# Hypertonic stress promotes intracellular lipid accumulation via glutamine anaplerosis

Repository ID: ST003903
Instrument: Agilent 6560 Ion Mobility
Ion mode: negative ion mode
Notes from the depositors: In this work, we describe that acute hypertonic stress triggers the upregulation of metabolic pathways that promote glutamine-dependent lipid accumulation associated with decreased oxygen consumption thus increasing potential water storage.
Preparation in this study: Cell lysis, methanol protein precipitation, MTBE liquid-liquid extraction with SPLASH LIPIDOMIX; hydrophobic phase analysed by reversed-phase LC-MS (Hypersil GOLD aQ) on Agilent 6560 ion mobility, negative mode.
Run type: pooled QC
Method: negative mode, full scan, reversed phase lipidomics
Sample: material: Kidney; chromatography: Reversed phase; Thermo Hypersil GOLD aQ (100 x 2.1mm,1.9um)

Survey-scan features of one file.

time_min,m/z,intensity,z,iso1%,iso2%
7.60,663.0331,9.5e3,-,-,-
7.60,585.0268,9.4e3,-,-,-
7.62,146.9657,1.6e4,-,-,-
7.62,481.0175,1.2e4,-,-,-
7.62,419.0153,1.0e4,-,-,-
7.62,569.0262,9.9e3,-,-,-
7.63,319.2640,1.8e4,-,-,-
7.63,276.9984,8.2e3,-,-,-
7.63,425.0139,7.8e3,-,-,-
7.65,327.0026,9.2e3,-,-,-
7.65,279.0031,8.0e3,-,-,-
7.66,369.0092,1.1e4,-,-,-
7.66,263.0026,9.1e3,-,-,-
7.68,245.0022,9.2e3,-,-,-
7.68,255.0045,7.9e3,-,-,-
7.70,533.2925,8.4e3,-,-,-
7.71,325.2745,1.2e4,-,-,-
7.71,286.9992,1.1e4,-,-,-
7.71,212.9971,8.2e3,-,-,-
7.76,313.0061,1.0e4,-,-,-
7.76,254.9878,9.4e3,-,-,-
7.78,361.0094,1.0e4,-,-,-
7.78,648.4244,9.1e3,-,-,-
7.78,273.0091,9.1e3,-,-,-
7.78,325.0029,8.8e3,-,-,-
7.78,214.9948,8.5e3,-,-,-
7.81,369.0026,1.1e4,-,-,-
7.81,295.0074,7.7e3,-,-,-
7.83,301.0058,1.2e4,-,-,-
7.83,359.0037,1.1e4,-,-,-
7.85,508.3406,1.5e4,1,40,-
7.85,381.0086,1.2e4,-,-,-
7.85,281.0014,1.2e4,-,-,-
7.85,242.9876,1.1e4,-,-,-
7.85,411.0130,1.0e4,-,-,-
7.85,299.0032,9.9e3,-,-,-
7.85,251.0028,8.3e3,-,-,-
7.86,274.9989,9.8e3,-,-,-
7.86,243.0044,7.9e3,-,-,-
7.88,273.0149,9.4e3,-,-,-
7.88,336.9992,9.2e3,-,-,-
7.88,266.9998,8.8e3,-,-,-
7.90,397.0129,1.0e4,-,-,-
7.91,276.9924,9.9e3,-,-,-
7.91,303.0045,9.3e3,-,-,-
7.95,305.0061,9.5e3,-,-,-
7.95,335.0078,9.5e3,-,-,-
7.95,297.0016,9.0e3,-,-,-
7.95,282.9993,8.5e3,-,-,-
7.96,560.3718,1.3e4,1,44,-
7.96,254.9876,1.0e4,-,-,-
7.96,343.0060,9.9e3,-,-,-
7.96,347.0066,8.8e3,-,-,-
7.98,371.0097,1.0e4,-,-,-
7.98,325.0003,9.4e3,-,-,-
7.98,315.0068,9.1e3,-,-,-
7.98,327.0043,8.7e3,-,-,-
7.98,220.9847,8.6e3,-,-,-
7.98,232.9852,8.4e3,-,-,-
7.98,293.0000,8.2e3,-,-,-
7.98,295.0029,7.9e3,-,-,-
8.00,417.0127,1.1e4,-,-,-
8.00,242.9913,1.0e4,-,-,-
8.00,607.0309,1.0e4,-,-,-
8.00,377.0099,9.5e3,-,-,-
8.00,231.0036,9.0e3,-,-,-
8.00,279.0030,8.0e3,-,-,-
8.01,453.3944,9.8e3,-,-,-
8.01,375.0063,9.3e3,-,-,-
8.01,158.9771,8.7e3,-,-,-
8.03,931.0571,8.0e3,-,-,-
8.03,415.2328,8.0e3,-,-,-
8.05,431.0142,1.1e4,-,-,-
8.05,337.0063,9.4e3,-,-,-
8.05,697.0379,9.1e3,-,-,-
8.05,387.2011,8.3e3,-,-,-
8.05,511.4346,8.0e3,-,-,-
8.05,129.0554,8.0e3,-,-,-
8.06,311.1687,1.8e4,-,-,-
8.06,185.0277,1.7e4,-,-,-
8.06,474.2852,1.6e4,1,44,-
8.06,648.4239,1.3e4,-,-,-
8.06,264.9954,1.0e4,-,-,-
8.06,231.0872,9.2e3,-,-,-
8.06,355.2846,9.2e3,-,-,-
8.06,265.1476,8.7e3,-,-,-
8.06,539.4664,8.3e3,-,-,-
8.06,947.0587,8.0e3,-,-,-
8.08,165.0190,2.0e4,-,-,-
8.08,685.0374,9.8e3,-,-,-
8.08,445.2425,8.9e3,-,-,-
8.08,481.4248,8.5e3,-,-,-
8.08,139.0066,7.9e3,-,-,-
8.10,603.0303,8.9e3,-,-,-
8.11,433.0138,1.2e4,-,-,-
8.11,443.0157,1.1e4,-,-,-
8.11,407.0113,9.1e3,-,-,-
8.11,489.0151,8.8e3,-,-,-
8.13,547.0195,1.2e4,-,-,-
8.13,389.2692,1.1e4,-,-,-
8.13,523.0211,9.5e3,-,-,-
8.13,230.9995,8.6e3,-,-,-
8.13,229.1440,7.9e3,-,-,-
8.15,283.0035,9.7e3,-,-,-
8.18,529.0259,1.0e4,-,-,-
8.18,267.0053,9.9e3,-,-,-
8.18,255.0045,7.8e3,-,-,-
8.20,295.0029,8.3e3,-,-,-
8.21,560.3717,1.7e4,1,39,-
8.21,274.9952,9.8e3,-,-,-
8.23,315.0067,9.5e3,-,-,-
8.25,273.0101,1.1e4,-,-,-
8.25,337.0092,9.3e3,-,-,-
8.25,264.9912,9.2e3,-,-,-
8.25,244.9845,8.3e3,-,-,-
8.26,276.9959,1.1e4,-,-,-
8.26,218.9985,8.1e3,-,-,-
8.28,369.0051,1.1e4,-,-,-
8.28,335.0042,1.1e4,-,-,-
8.28,219.0044,8.5e3,-,-,-
8.30,254.9876,1.0e4,-,-,-
8.30,305.0207,8.2e3,-,-,-
8.33,337.0012,1.0e4,-,-,-
8.33,543.0283,9.1e3,-,-,-
8.35,915.5973,1.5e4,1,65,-
8.35,299.0026,9.5e3,-,-,-
8.35,381.0100,8.7e3,-,-,-
8.36,280.9973,1.1e4,-,-,-
8.36,270.9975,8.1e3,-,-,-
8.39,264.9949,1.0e4,-,-,-
8.39,245.0012,8.0e3,-,-,-
8.43,582.4133,2.4e4,1,30,-
8.43,297.0014,1.1e4,-,-,-
8.43,305.0079,8.5e3,-,-,-
8.43,218.9877,8.3e3,-,-,-
8.44,451.0157,1.1e4,-,-,-
8.44,303.0032,8.6e3,-,-,-
8.48,495.4408,1.7e4,1,37,-
8.49,304.9965,9.2e3,-,-,-
8.49,305.0204,8.3e3,-,-,-
8.49,165.0409,7.8e3,-,-,-
8.54,241.0068,1.2e4,-,-,-
8.54,347.0038,8.0e3,-,-,-
8.54,292.9981,7.8e3,-,-,-
8.56,463.0187,8.5e3,-,-,-
8.59,250.9943,8.2e3,-,-,-
8.61,242.9877,1.1e4,-,-,-
8.61,244.9958,8.2e3,-,-,-
8.63,295.0016,9.5e3,-,-,-
8.64,276.9968,1.1e4,-,-,-
8.64,369.0029,1.1e4,-,-,-
8.68,162.9825,9.0e3,-,-,-
8.69,303.0021,8.4e3,-,-,-
8.71,242.9911,1.1e4,-,-,-
8.71,285.0008,9.9e3,-,-,-
8.71,282.9984,9.5e3,-,-,-
8.71,303.0058,9.4e3,-,-,-
8.71,299.0015,9.2e3,-,-,-
8.73,313.0089,1.1e4,-,-,-
8.73,305.0077,1.0e4,-,-,-
8.73,331.0069,9.7e3,-,-,-
8.73,347.0085,9.3e3,-,-,-
8.73,335.0061,9.3e3,-,-,-
8.73,279.0026,8.5e3,-,-,-
8.74,665.0395,8.9e3,-,-,-
8.74,252.9908,8.2e3,-,-,-
8.76,808.5337,1.2e4,-,-,-
8.76,593.4056,1.1e4,-,-,-
8.76,553.0224,8.0e3,-,-,-
8.78,489.0246,7.8e3,-,-,-
8.79,1269.7646,1.8e4,1,87,-
8.79,657.0351,1.1e4,-,-,-
8.79,431.2274,8.6e3,-,-,-
8.79,111.0450,8.2e3,-,-,-
8.79,1286.7548,7.9e3,-,-,-
8.81,173.0452,1.3e4,-,-,-
8.81,395.2437,9.6e3,-,-,-
8.81,127.0399,8.8e3,-,-,-
8.81,415.2326,8.2e3,-,-,-
8.81,139.0067,8.0e3,-,-,-
8.83,165.0189,1.5e4,-,-,-
8.83,185.0278,1.3e4,-,-,-
8.83,503.0190,1.0e4,-,-,-
8.83,735.0416,1.0e4,-,-,-
8.83,649.0323,9.6e3,-,-,-
8.83,459.2282,9.1e3,-,-,-
8.83,489.2722,9.1e3,-,-,-
8.83,553.4808,8.7e3,-,-,-
8.83,553.0283,8.4e3,-,-,-
8.83,373.1856,8.2e3,-,-,-
8.83,231.0871,7.9e3,-,-,-
8.84,681.0351,9.3e3,-,-,-
8.84,357.1902,8.4e3,-,-,-
8.84,957.0602,8.0e3,-,-,-
8.86,283.0031,8.8e3,-,-,-
8.86,296.9967,8.4e3,-,-,-
8.86,158.9768,8.4e3,-,-,-
8.86,505.3318,7.7e3,-,-,-
8.88,818.5540,9.3e3,-,-,-
8.88,481.4249,7.8e3,-,-,-
8.89,293.0010,8.2e3,-,-,-
8.91,834.5491,1.4e4,1,60,-
8.91,244.9986,8.8e3,-,-,-
8.93,547.0243,1.3e4,-,-,-
8.93,233.0032,8.7e3,-,-,-
8.94,231.0039,9.7e3,-,-,-
8.94,343.0061,9.2e3,-,-,-
8.96,267.0056,1.1e4,-,-,-
8.98,325.0023,1.0e4,-,-,-
8.98,279.0055,8.7e3,-,-,-
8.99,305.0200,8.8e3,-,-,-
8.99,244.9958,8.4e3,-,-,-
8.99,255.0042,8.0e3,-,-,-
9.01,419.0138,1.1e4,-,-,-
9.01,303.0030,9.7e3,-,-,-
9.01,283.0050,9.3e3,-,-,-
9.01,315.0012,8.8e3,-,-,-
9.03,242.9918,1.1e4,-,-,-
9.03,347.0079,1.0e4,-,-,-
9.03,299.0030,9.5e3,-,-,-
9.04,209.0033,1.2e4,-,-,-
9.04,443.0163,1.0e4,-,-,-
9.04,271.0070,8.4e3,-,-,-
9.06,284.9999,1.1e4,-,-,-
9.06,146.9865,7.8e3,-,-,-
9.08,465.4308,2.0e4,1,33,-
9.08,254.9875,1.2e4,-,-,-
9.08,369.0083,1.1e4,-,-,-
9.08,523.0167,8.4e3,-,-,-
9.08,270.9967,8.1e3,-,-,-
9.11,429.0159,1.1e4,-,-,-
9.14,295.0039,8.9e3,-,-,-
9.16,624.4238,2.3e4,1,39,-
9.16,241.0074,1.1e4,-,-,-
9.17,267.0008,1.0e4,-,-,-
9.22,231.0038,1.1e4,-,-,-
9.24,677.4331,1.4e4,1,49,-
9.24,369.3006,1.4e4,-,-,-
9.24,304.9981,1.1e4,-,-,-
9.26,337.0082,1.2e4,-,-,-
9.27,335.2953,2.5e4,1,23,-
9.27,289.0072,1.2e4,-,-,-
9.29,536.3716,1.5e4,-,-,-
9.29,244.9956,9.8e3,-,-,-
9.29,277.0084,8.5e3,-,-,-
9.31,283.0002,1.0e4,-,-,-
9.31,270.9993,9.4e3,-,-,-
9.31,219.0039,8.7e3,-,-,-
9.31,243.0048,8.3e3,-,-,-
9.32,813.5969,1.0e4,1,60,-
9.32,186.9995,9.6e3,-,-,-
9.32,343.0075,9.4e3,-,-,-
9.34,829.5927,1.7e4,1,63,-
9.34,263.0035,9.8e3,-,-,-
9.34,235.0003,9.4e3,-,-,-
9.36,286.9992,1.3e4,-,-,-
9.36,273.0099,1.2e4,-,-,-
9.36,162.9825,1.1e4,-,-,-
9.36,305.0086,1.0e4,-,-,-
9.36,244.9998,1.0e4,-,-,-
9.36,315.0077,9.8e3,-,-,-
9.36,260.9954,7.9e3,-,-,-
9.37,562.3872,1.4e4,1,38,-
9.37,241.0071,1.4e4,-,-,-
9.37,415.0144,1.3e4,-,-,-
9.37,192.9907,1.3e4,-,-,-
9.37,254.9875,1.2e4,-,-,-
9.37,375.0057,1.1e4,-,-,-
9.37,230.9873,1.0e4,-,-,-
9.37,267.0000,1.0e4,-,-,-
9.37,262.9935,9.7e3,-,-,-
9.37,441.0124,9.7e3,-,-,-
9.37,409.0104,9.4e3,-,-,-
9.37,293.0014,9.3e3,-,-,-
9.37,251.0019,8.8e3,-,-,-
9.39,321.0075,1.2e4,-,-,-
9.39,299.0028,1.1e4,-,-,-
9.39,483.0109,1.1e4,-,-,-
9.39,459.0179,1.0e4,-,-,-
9.39,255.0047,8.9e3,-,-,-
9.41,469.0197,1.4e4,-,-,-
9.41,212.9971,8.3e3,-,-,-
9.42,279.0023,9.7e3,-,-,-
9.44,236.9974,1.4e4,-,-,-
9.44,242.9876,1.3e4,-,-,-
9.44,281.0001,1.3e4,-,-,-
9.44,333.0095,1.1e4,-,-,-
9.44,836.5642,1.1e4,1,56,-
9.44,443.0190,1.0e4,-,-,-
9.44,263.0102,1.0e4,-,-,-
9.44,305.0202,9.1e3,-,-,-
9.44,343.0035,9.0e3,-,-,-
9.46,304.9968,1.1e4,-,-,-
9.46,820.5683,1.0e4,-,-,-
9.46,244.9959,9.8e3,-,-,-
9.46,763.0424,9.7e3,-,-,-
9.46,553.0241,9.7e3,-,-,-
9.47,303.0029,9.4e3,-,-,-
9.47,265.0087,8.1e3,-,-,-
9.49,862.5800,1.4e4,-,-,-
9.49,397.0131,1.1e4,-,-,-
9.49,1144.9255,8.8e3,-,-,-
9.51,495.4412,1.7e4,-,-,-
9.51,349.0097,1.1e4,-,-,-
9.51,717.0401,1.0e4,-,-,-
9.51,803.0465,9.9e3,-,-,-
9.51,805.0460,9.1e3,-,-,-
9.51,158.9776,9.0e3,-,-,-
9.51,479.4463,8.9e3,-,-,-
9.52,723.0393,1.0e4,-,-,-
9.52,751.0428,1.0e4,-,-,-
9.52,843.0498,8.5e3,-,-,-
9.52,865.0516,8.4e3,-,-,-
9.52,863.0524,8.2e3,-,-,-
9.52,879.0531,8.0e3,-,-,-
9.54,529.0243,1.2e4,-,-,-
9.54,601.0292,1.2e4,-,-,-
9.54,173.0451,1.2e4,-,-,-
9.54,567.0246,1.1e4,-,-,-
9.54,545.0233,1.1e4,-,-,-
9.54,185.0815,1.1e4,-,-,-
9.54,691.0361,1.0e4,-,-,-
9.54,649.0320,1.0e4,-,-,-
9.54,651.0333,1.0e4,-,-,-
9.54,127.0399,9.8e3,-,-,-
9.54,767.0447,9.8e3,-,-,-
9.54,731.0402,9.8e3,-,-,-
9.54,389.1810,9.7e3,-,-,-
9.54,745.0404,9.7e3,-,-,-
9.54,778.5028,9.7e3,-,-,-
9.54,491.2840,9.6e3,-,-,-
9.54,250.9940,9.0e3,-,-,-
9.54,965.0601,8.5e3,-,-,-
9.54,863.5821,8.4e3,-,-,-
9.54,1011.0641,7.7e3,-,-,-
9.54,139.0764,7.7e3,-,-,-
9.54,959.0599,7.7e3,-,-,-
9.56,865.5015,2.1e4,1,60,-
9.56,185.0277,2.1e4,-,-,-
9.56,459.2283,1.3e4,-,-,-
9.56,917.5391,1.1e4,-,-,-
9.56,641.0329,1.1e4,-,-,-
9.56,265.1478,1.1e4,-,-,-
9.56,553.4819,1.1e4,-,-,-
9.56,681.0352,1.1e4,-,-,-
9.56,609.0302,1.1e4,-,-,-
9.56,387.2018,1.1e4,-,-,-
9.56,655.0346,1.1e4,-,-,-
9.56,693.0367,1.1e4,-,-,-
9.56,593.5136,1.1e4,-,-,-
9.56,627.0305,1.1e4,-,-,-
9.56,669.0351,1.0e4,-,-,-
9.56,637.0325,1.0e4,-,-,-
9.56,557.0267,1.0e4,-,-,-
9.56,737.0411,1.0e4,-,-,-
9.56,705.0385,1.0e4,-,-,-
9.56,785.0459,1.0e4,-,-,-
9.56,701.0379,1.0e4,-,-,-
9.56,685.0384,1.0e4,-,-,-
9.56,833.0491,1.0e4,-,-,-
9.56,775.0436,9.9e3,-,-,-
9.56,461.0178,9.9e3,-,-,-
9.56,585.0270,9.9e3,-,-,-
9.56,357.1895,9.8e3,-,-,-
9.56,397.2076,9.7e3,-,-,-
9.56,415.2329,9.6e3,-,-,-
9.56,765.0439,9.4e3,-,-,-
9.56,809.0465,9.4e3,-,-,-
9.56,461.2376,9.4e3,-,-,-
9.56,849.0509,9.4e3,-,-,-
9.56,797.0467,9.3e3,-,-,-
9.56,831.0500,9.2e3,-,-,-
9.56,233.0038,9.0e3,-,-,-
9.56,991.0625,9.0e3,-,-,-
9.56,847.0507,8.9e3,-,-,-
9.56,897.0545,8.6e3,-,-,-
9.56,839.0489,8.6e3,-,-,-
9.56,907.0556,8.3e3,-,-,-
9.56,445.2427,8.3e3,-,-,-
9.56,762.5085,8.1e3,-,-,-
9.56,475.2550,8.0e3,-,-,-
9.56,933.0571,7.8e3,-,-,-
9.56,487.2528,7.8e3,-,-,-
9.56,523.4716,7.8e3,-,-,-
9.57,1270.7600,1.9e4,1,83,-
9.57,1253.7701,1.5e4,1,93,-
9.57,139.0066,1.2e4,-,-,-
9.57,489.2727,1.2e4,-,-,-
9.57,563.0245,1.2e4,-,-,-
9.57,623.0319,1.2e4,-,-,-
9.57,559.0264,1.1e4,-,-,-
9.57,543.0267,1.1e4,-,-,-
9.57,611.0300,1.1e4,-,-,-
9.57,111.0450,1.1e4,-,-,-
9.57,707.0385,1.1e4,-,-,-
9.57,541.0246,1.1e4,-,-,-
9.57,431.2273,1.1e4,-,-,-
9.57,709.0370,1.0e4,-,-,-
9.57,689.0374,1.0e4,-,-,-
9.57,573.0269,1.0e4,-,-,-
